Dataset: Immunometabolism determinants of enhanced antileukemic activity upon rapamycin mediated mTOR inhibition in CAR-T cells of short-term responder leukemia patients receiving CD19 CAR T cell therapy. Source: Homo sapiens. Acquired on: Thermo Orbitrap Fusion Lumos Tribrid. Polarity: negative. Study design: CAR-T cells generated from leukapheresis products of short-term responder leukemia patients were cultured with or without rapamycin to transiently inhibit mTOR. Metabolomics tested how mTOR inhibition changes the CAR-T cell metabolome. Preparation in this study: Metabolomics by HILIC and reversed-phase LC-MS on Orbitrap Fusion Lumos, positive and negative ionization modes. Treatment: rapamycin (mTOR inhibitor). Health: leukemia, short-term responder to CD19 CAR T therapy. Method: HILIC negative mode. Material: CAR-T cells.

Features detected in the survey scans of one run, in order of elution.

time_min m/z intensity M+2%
2.91 337.2363 9.0e4 -
2.91 210.8840 4.6e4 -
2.92 146.0459 9.5e4 -
2.92 114.9204 6.1e4 -
2.92 88.0151 4.7e4 -
2.92 746.5134 4.7e4 -
2.92 311.2230 4.5e4 -
2.93 165.0193 4.5e5 -
2.95 135.8948 7.7e4 -
2.95 115.0150 5.6e4 -
2.95 287.9794 2.6e5 -
2.95 112.9819 9.1e4 -
2.95 775.5498 7.7e4 -
2.95 761.5352 6.9e4 -
2.95 773.5343 5.4e4 -
2.95 166.0227 4.9e4 -
2.95 749.5297 4.5e4 -
2.95 283.2460 4.5e4 -
2.95 178.0439 4.3e4 -
2.96 103.0037 3.1e5 -
2.96 722.5142 1.3e5 -
2.96 105.9605 7.0e4 -
2.98 160.9372 2.3e5 -
2.98 212.0331 1.5e5 -
2.98 114.9205 5.4e4 -
2.98 288.0292 5.1e4 -
2.99 112.9920 5.6e4 -
3.00 116.9336 1.8e5 -
3.02 747.5198 2.5e5 -
3.02 214.0301 4.6e4 -
3.03 158.9466 9.0e4 -
3.04 112.9900 1.3e5 -
3.04 158.9472 8.4e4 -
3.04 174.0560 6.9e4 -
3.07 121.0777 8.4e4 -
3.08 178.8153 4.1e5 -
3.08 160.9372 2.1e5 -
3.08 748.5251 1.4e5 -
3.08 116.9248 7.3e4 -
3.08 259.7315 5.7e4 -
3.09 116.9236 7.4e4 -
3.09 120.0715 6.6e4 -
3.10 766.5403 8.9e4 -
3.10 172.0404 6.1e4 -
3.11 176.8174 2.5e5 -
3.11 180.8130 2.0e5 -
3.11 267.7479 8.3e4 -
3.11 204.8579 6.9e4 -
3.12 160.9370 2.2e5 -
3.12 116.0100 1.5e5 -
3.12 112.9898 1.4e5 -
3.12 112.9899 1.3e5 -
3.12 269.7460 5.8e4 -
3.14 137.0244 1.1e5 -
3.14 265.7499 4.6e4 -
3.15 200.8618 1.5e5 -
3.15 222.0489 4.4e4 -
3.16 255.9827 1.8e5 -
3.16 163.8965 8.5e4 -
3.16 257.7337 5.9e4 -
3.16 258.7822 4.7e4 -
3.17 116.0354 3.9e5 -
3.17 303.6812 8.2e4 -
3.17 183.8465 5.2e4 -
3.19 176.0565 2.2e5 -
3.19 186.1135 7.5e4 -
3.19 160.9220 6.4e4 -
3.19 313.6958 5.9e4 -
3.20 171.8477 1.9e5 -
3.20 288.0096 8.6e4 -
3.20 287.9698 6.2e4 -
3.21 375.1001 9.4e4 -
3.21 301.6831 7.0e4 -
3.21 267.9495 5.9e4 -
3.21 234.1581 4.7e4 -
3.22 257.9806 1.9e5 -
3.23 114.9205 5.0e4 -
3.25 184.8229 5.2e4 -
3.25 259.9681 4.3e4 -
3.26 169.8496 5.9e5 -
3.26 224.7629 5.3e5 -
3.26 167.8515 4.3e5 -
3.26 220.7668 2.8e5 -
3.26 307.8995 2.5e5 -
3.26 226.7610 1.3e5 -
3.26 165.8944 8.9e4 -
3.26 136.8776 4.8e4 -
3.27 202.8598 2.2e5 -
3.27 160.8430 8.9e4 -
3.27 176.9048 4.8e4 -
3.28 178.8442 6.1e5 -
3.28 182.8250 1.0e5 -
3.28 162.8410 5.1e4 -
3.29 78.9210 2.0e5 -
3.29 78.9216 1.3e5 -
3.29 181.8423 9.0e4 -
3.29 179.8443 7.2e4 -
3.29 174.9068 5.1e4 -
3.29 78.9590 4.3e4 -
3.30 273.9759 9.6e4 -
3.30 78.9226 7.2e4 -
3.30 162.9200 7.1e4 -
3.30 311.6976 5.8e4 -
3.30 218.8961 5.8e4 -
3.30 180.8271 5.0e4 -
3.30 114.9206 4.9e4 -
3.30 298.0472 4.4e4 -
3.31 256.9667 4.6e5 108
3.31 309.8974 2.3e5 -
3.31 373.1021 1.0e5 -
3.31 271.9776 9.3e4 -
3.31 138.8753 5.5e4 -
3.32 116.9336 1.5e5 -
3.32 112.9895 1.1e5 -
3.32 158.9468 7.5e4 -
3.33 160.9369 2.0e5 -
3.33 185.8445 4.9e4 -
3.35 353.0388 5.5e4 -
3.38 90.0278 4.8e4 -
3.41 355.0447 1.4e5 -
3.41 375.0309 8.0e4 -
3.42 287.9794 2.7e5 -
3.42 160.9373 2.0e5 -
3.42 329.1525 6.4e4 -
3.44 116.9306 8.2e4 -
3.44 114.9206 4.8e4 -
3.45 116.9336 1.6e5 -
3.45 164.0514 4.8e4 -
3.45 178.0439 4.7e4 -
3.46 237.0617 2.6e5 -
3.47 341.2697 4.4e4 -
3.48 285.9791 1.1e5 -
3.48 112.9918 9.2e4 -
3.48 216.0778 6.2e4 -
3.48 85.0295 5.7e5 -
3.48 345.9999 1.0e5 -
3.48 317.1607 4.9e4 -
3.49 158.9469 8.4e4 -
3.49 98.9491 5.3e4 -
3.50 215.0142 3.8e5 -
3.50 151.0401 1.7e5 -
3.50 288.0096 6.9e4 -
3.51 149.0456 5.8e5 -
3.52 122.0329 3.6e5 -
3.52 342.0913 1.9e5 -
3.52 116.9236 7.7e4 -
3.52 172.0880 6.0e4 -
3.52 114.9206 6.0e4 -
3.52 257.1032 4.5e4 -
3.53 132.9294 6.0e4 -
3.54 131.0714 1.8e5 -
3.54 220.0463 9.1e4 -
3.54 163.9415 6.2e4 -
3.54 244.9760 5.1e4 -
3.55 71.0138 2.4e5 -
3.55 214.0205 7.7e4 -
3.55 88.0122 6.0e4 -
3.55 122.9716 5.4e4 -
3.56 255.0471 8.0e4 -
3.56 124.1218 4.6e4 -
3.57 154.0986 1.4e5 -
3.57 116.9246 9.2e4 -
3.57 158.9331 7.6e4 -
3.57 136.0485 5.6e4 -
3.57 389.2911 5.0e4 -
3.57 307.1035 4.6e4 -
3.58 114.0278 1.3e5 -
3.59 230.0251 4.8e4 -
3.60 247.8429 6.3e4 -
3.61 221.8005 1.1e5 -
3.62 225.7959 9.3e4 -
3.62 461.3124 6.3e4 -
3.62 114.9205 5.7e4 -
3.64 99.0452 1.9e5 -
3.64 137.0277 6.3e4 -
3.66 287.9794 2.6e5 -
3.66 187.0612 5.6e4 -
3.66 789.5083 4.3e4 -
3.67 240.0362 7.3e4 -
3.67 214.8327 5.6e4 -
3.68 151.0070 4.9e4 -
3.68 171.0564 4.8e4 -
3.68 236.9712 4.3e4 -
3.69 160.9374 1.9e5 -
3.70 116.9335 1.7e5 -
3.71 125.8999 2.1e5 -
3.72 134.8653 3.0e5 -
3.72 143.0350 6.4e4 -
3.72 114.9205 6.2e4 -
3.73 121.0295 5.4e5 -
3.73 140.0102 1.5e5 -
3.73 97.0044 4.6e4 -
3.74 198.1135 4.8e4 -
3.74 201.9060 4.8e4 -
3.77 132.8678 3.9e5 -
3.77 223.7983 1.6e5 -
3.77 228.0281 1.3e5 -
3.77 136.8629 1.2e5 -
3.77 158.9464 8.3e4 -
3.79 325.1664 4.9e4 -
3.80 182.0129 5.4e4 -
3.80 246.9841 4.7e4 -
3.81 245.8449 5.2e4 -
3.82 213.1860 4.5e4 -
3.84 447.1347 4.1e5 -
3.84 222.0021 1.4e5 -
3.84 474.9645 1.1e5 -
3.84 158.9465 7.9e4 -
3.85 246.0465 4.3e5 -
3.85 249.0210 1.7e5 -
3.85 300.1318 4.9e4 -
3.86 351.0763 1.5e5 -
3.86 112.9896 1.4e5 -
3.86 288.0095 9.7e4 -
3.86 357.1022 7.2e4 -
3.86 91.0553 5.8e4 -
3.87 137.0949 3.1e5 -
3.87 116.9335 1.6e5 -
3.87 163.0595 9.8e4 -
3.87 302.0783 4.7e4 -
3.88 333.0029 5.5e5 -
3.88 163.0401 3.7e5 -
3.88 303.9614 5.4e4 -
3.91 257.2393 5.0e4 -
3.92 249.0629 1.7e5 -
3.92 212.8348 5.4e4 -
3.92 180.0301 4.4e4 -
3.94 158.9466 7.4e4 -
3.94 150.0278 7.3e4 -
3.94 247.0499 5.3e4 -
3.94 288.0239 5.1e4 -
3.95 114.9206 5.7e4 -
3.96 93.0621 1.2e5 -
3.96 164.0369 9.3e4 -
3.97 316.8903 7.0e4 -
3.97 166.0475 5.8e4 -
3.97 258.8643 4.7e4 -
3.98 112.9823 1.1e5 -
3.98 158.9313 5.9e4 -
3.99 309.1170 5.9e4 -
3.99 183.0044 5.1e4 -
3.99 152.0023 4.5e4 -
4.00 743.5251 1.5e5 -
4.00 157.1235 6.1e4 -
4.00 223.9991 4.9e4 -
4.01 164.0353 7.3e4 -
4.03 116.9335 1.4e5 -
4.03 229.1083 5.6e4 -
4.06 298.0149 4.9e4 -
4.07 93.0095 4.6e5 -
4.07 98.9756 5.0e4 -
4.08 744.5283 6.9e4 -
4.08 297.2799 5.8e4 -
4.08 88.0150 5.3e4 -
4.09 115.0401 5.2e5 -
4.09 761.5355 8.7e4 -
4.09 475.9659 4.7e4 -
4.09 133.9917 4.7e4 -
4.09 276.9317 4.5e4 -
4.10 341.1794 4.6e4 -
4.10 205.0288 4.3e4 -
4.12 134.9870 6.2e4 -
4.14 239.9704 4.6e4 -
4.14 327.1636 4.6e4 -
4.16 119.9470 5.3e4 -
4.18 255.0876 5.1e4 -
4.21 115.0401 5.3e5 -
4.21 166.0145 4.6e4 -
4.22 194.9059 1.2e5 -
4.22 287.9697 6.2e4 -
4.22 88.0149 4.5e4 -
4.22 110.9758 4.3e4 -
4.23 315.1444 4.5e4 -
4.26 130.0591 1.6e5 -
4.26 112.9928 5.2e4 -
4.28 165.0556 6.7e4 -
4.28 211.0589 6.2e4 -
4.29 140.9863 4.0e5 -
4.32 288.0095 7.9e4 -
4.33 238.9129 1.6e5 -
4.33 112.9902 1.4e5 -
4.33 158.9467 7.3e4 -
4.33 271.1915 4.7e4 -
4.33 144.9918 4.6e4 -
4.35 170.9969 5.8e4 -
4.38 161.9356 1.6e5 -
4.38 222.9010 1.0e5 -
4.38 281.0893 8.4e4 -
4.38 307.9471 5.1e4 -
4.38 214.1449 4.9e4 -
4.38 195.0333 4.4e4 -
4.39 337.3114 5.1e4 -
4.39 295.0854 4.4e4 -
4.39 204.0870 1.2e5 -
4.39 142.9249 5.2e4 -
4.41 305.9868 4.6e4 -
4.42 204.9424 8.5e4 -
4.42 328.1683 4.7e4 -
4.43 198.9543 1.5e5 -
4.43 88.0148 4.3e4 -
4.44 140.9863 4.6e5 -
4.44 256.9611 8.8e4 -
4.45 222.9904 4.6e4 -
4.46 154.9476 8.4e4 -
4.46 80.9652 6.9e4 -
4.46 229.9697 5.7e4 -
4.46 336.8986 4.7e4 -
4.47 115.0401 5.2e5 -
4.47 105.0172 5.5e4 -
4.48 452.4112 4.3e4 -
4.49 112.9895 1.4e5 -
4.49 288.0095 7.6e4 -
4.49 300.9682 7.3e4 -
4.50 122.9704 8.4e4 -
4.50 276.9318 5.5e4 -
4.50 212.0023 4.4e4 -
4.51 140.9863 4.6e5 -
4.51 172.0979 4.6e4 -
4.53 112.9913 1.2e5 -
4.53 287.9699 6.3e4 -
4.53 288.0293 4.3e4 -
4.55 138.9876 1.7e5 -
4.55 236.9712 4.8e4 -
4.56 122.9796 1.2e5 -
4.56 291.9349 4.8e4 -
4.56 162.9340 4.5e4 -
4.57 258.9211 5.1e4 -
4.57 197.9580 4.5e4 -
4.58 135.9710 1.0e5 -
4.60 112.0041 6.5e4 -
4.61 182.9849 8.9e4 -
4.61 112.9809 8.5e4 -
4.61 116.9247 5.8e4 -
4.61 288.0238 4.6e4 -
4.62 140.9863 4.5e5 -
4.62 207.9533 6.9e4 -
4.62 126.9050 4.9e4 -
4.62 333.1558 4.6e4 -
4.63 122.9707 8.6e4 -
4.64 121.0315 7.5e4 -
4.64 146.0248 7.4e4 -
4.64 116.9237 5.6e4 -
4.65 137.9912 5.2e4 -
4.66 158.9314 5.1e4 -
4.66 94.9950 4.9e4 -
4.68 122.9808 1.3e5 -
4.68 288.0095 7.2e4 -
4.70 140.9863 4.9e5 -
4.72 180.0382 9.0e4 -
4.74 122.9704 8.7e4 -
4.74 114.9206 5.2e4 -
4.76 116.9337 1.3e5 -
4.78 351.2205 5.0e4 -
4.79 149.9867 7.8e4 -
4.82 136.0404 4.9e4 -
4.86 140.9863 5.1e5 -
4.88 158.9467 5.8e4 -
4.89 161.0356 4.3e4 -
4.90 148.0404 1.1e5 -
4.92 122.9703 1.0e5 -
4.94 249.1860 5.2e4 -
4.95 283.2460 4.4e4 -
4.96 140.9863 5.4e5 -
4.96 112.9905 1.3e5 -
4.97 114.9206 5.8e4 -
4.98 288.0095 9.1e4 -
4.98 182.0751 6.3e4 -
5.00 112.9891 1.3e5 -
5.02 115.0401 5.1e5 -
5.03 93.0095 4.3e5 -
5.03 147.0471 6.6e4 -
5.03 229.9888 5.4e4 -
5.05 121.0507 5.0e5 -
5.05 112.9819 9.9e4 -
5.05 122.9706 9.9e4 -
5.05 157.0273 6.3e4 -
5.05 381.3740 4.3e4 -
5.06 122.9718 1.3e5 -
5.07 122.9844 5.4e4 -
5.09 116.9338 1.0e5 -
5.09 158.9467 5.1e4 -
5.11 270.2156 4.3e4 -
5.12 112.9902 9.5e4 -
5.13 112.9895 1.5e5 -
5.13 182.9972 4.4e4 -
5.18 112.9891 1.1e5 -
5.18 149.0244 7.8e4 -
5.19 114.9204 4.5e4 -
5.21 287.9698 5.7e4 -
5.22 774.5457 1.9e5 -
5.25 179.0544 1.6e5 -
5.25 122.9704 1.1e5 -
5.25 134.0611 1.1e5 -
5.25 772.5301 1.0e5 -
5.25 775.5492 9.4e4 -
5.25 778.5753 7.1e4 -
5.29 120.0569 1.0e5 -
5.34 287.9697 6.7e4 -
5.34 244.0657 6.1e4 -
5.35 750.5448 5.7e5 -
